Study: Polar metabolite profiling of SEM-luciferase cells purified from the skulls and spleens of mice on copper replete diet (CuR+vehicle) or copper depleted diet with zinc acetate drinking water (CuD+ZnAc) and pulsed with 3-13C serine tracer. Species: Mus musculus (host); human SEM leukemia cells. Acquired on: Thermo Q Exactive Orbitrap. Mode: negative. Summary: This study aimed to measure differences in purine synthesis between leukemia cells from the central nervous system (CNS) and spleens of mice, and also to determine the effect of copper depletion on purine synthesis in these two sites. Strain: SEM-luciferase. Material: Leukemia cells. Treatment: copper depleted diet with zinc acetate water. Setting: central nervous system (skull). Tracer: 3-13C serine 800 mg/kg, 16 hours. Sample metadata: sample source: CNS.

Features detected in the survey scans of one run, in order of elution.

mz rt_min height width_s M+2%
325.096 7.14 5.4e5 16 -
353.091 7.14 5.4e5 20 -
333.045 7.14 3.6e5 17 -
96.978 7.15 5.5e5 63 -
352.058 7.15 4.8e5 26 -
134.989 7.15 3.9e5 17 -
126.020 7.15 3.6e5 22 -
245.033 7.15 2.7e5 12 -
118.999 7.15 2.6e5 8 -
154.015 7.17 3.3e6 21 -
294.992 7.17 2.8e6 15 71
421.077 7.17 9.6e5 16 -
380.066 7.17 6.5e5 35 -
199.025 7.17 4.4e5 14 -
222.981 7.17 3.6e5 13 -
125.901 7.17 3.0e5 6 -
114.020 7.17 2.5e5 14 -
241.218 7.17 2.1e5 9 -
288.998 7.19 2.3e6 30 -
145.008 7.19 1.8e6 6 -
220.984 7.19 9.7e5 15 -
290.993 7.19 8.6e5 14 -
136.004 7.19 8.1e5 15 -
247.995 7.19 7.8e5 13 -
114.031 7.19 4.4e5 13 -
305.000 7.19 3.3e5 12 -
135.072 7.19 3.0e5 10 -
74.962 7.19 2.7e5 5 -
223.000 7.19 2.5e5 6 -
183.030 7.19 2.5e5 7 -
151.981 7.19 2.4e5 10 -
135.986 7.19 2.1e5 10 -
248.974 7.21 3.1e6 147 -
192.989 7.21 1.7e6 12 -
303.003 7.21 1.5e6 10 -
106.041 7.21 1.4e6 6 -
298.988 7.21 1.3e6 12 -
330.062 7.21 1.2e6 14 -
83.025 7.21 8.7e5 80 -
664.120 7.21 6.3e5 13 -
107.037 7.21 5.8e5 23 -
160.026 7.21 5.3e5 36 -
294.180 7.21 3.8e5 67 -
128.010 7.21 3.5e5 13 -
341.976 7.21 2.5e5 12 -
232.984 7.23 8.7e5 11 -
341.074 7.25 6.3e5 14 -
194.986 7.25 4.6e5 12 -
157.037 7.27 2.5e6 20 -
396.972 7.27 1.0e6 22 -
135.946 7.27 1.0e6 14 -
136.863 7.27 1.0e6 14 -
351.039 7.27 8.2e5 26 -
257.037 7.27 5.4e5 28 -
343.053 7.27 5.3e5 16 -
134.895 7.27 4.8e5 9 -
391.068 7.27 4.7e5 17 -
165.038 7.27 4.6e5 10 -
331.048 7.27 2.6e5 15 -
252.055 7.27 2.4e5 7 -
217.049 7.29 1.5e6 17 -
135.026 7.29 9.5e5 18 -
185.010 7.29 9.0e5 23 -
219.046 7.29 5.8e5 14 -
540.987 7.29 4.5e5 9 -
383.065 7.29 3.7e5 10 -
213.982 7.31 2.2e6 76 -
134.865 7.31 1.7e6 31 -
202.973 7.31 8.1e5 10 -
234.981 7.31 3.6e5 8 -
112.988 7.33 2.0e6 23 -
311.063 7.33 1.7e6 16 -
288.042 7.33 1.3e6 11 -
158.994 7.33 1.2e6 24 -
318.052 7.33 1.2e6 14 -
323.044 7.33 1.1e6 15 -
175.014 7.33 7.0e5 10 -
393.050 7.33 5.5e5 14 -
305.033 7.33 4.0e5 30 -
320.093 7.33 3.9e5 22 -
289.038 7.35 4.0e6 15 -
339.058 7.35 4.0e6 23 -
145.061 7.35 2.4e6 13 -
317.033 7.35 2.1e6 17 -
305.016 7.35 8.0e5 18 -
323.080 7.35 7.0e5 16 -
335.027 7.35 5.7e5 10 -
363.075 7.35 5.6e5 16 -
346.048 7.35 4.9e5 17 -
316.037 7.35 4.6e5 11 -
570.999 7.35 4.2e5 11 -
248.055 7.35 3.3e5 8 -
319.032 7.37 1.5e6 10 -
246.058 7.37 9.4e5 33 -
382.966 7.37 6.6e5 9 -
187.025 7.37 5.9e5 7 -
73.030 7.37 4.1e5 8 -
94.925 7.38 3.3e6 26 -
132.868 7.38 3.1e6 41 -
347.044 7.38 2.0e6 14 -
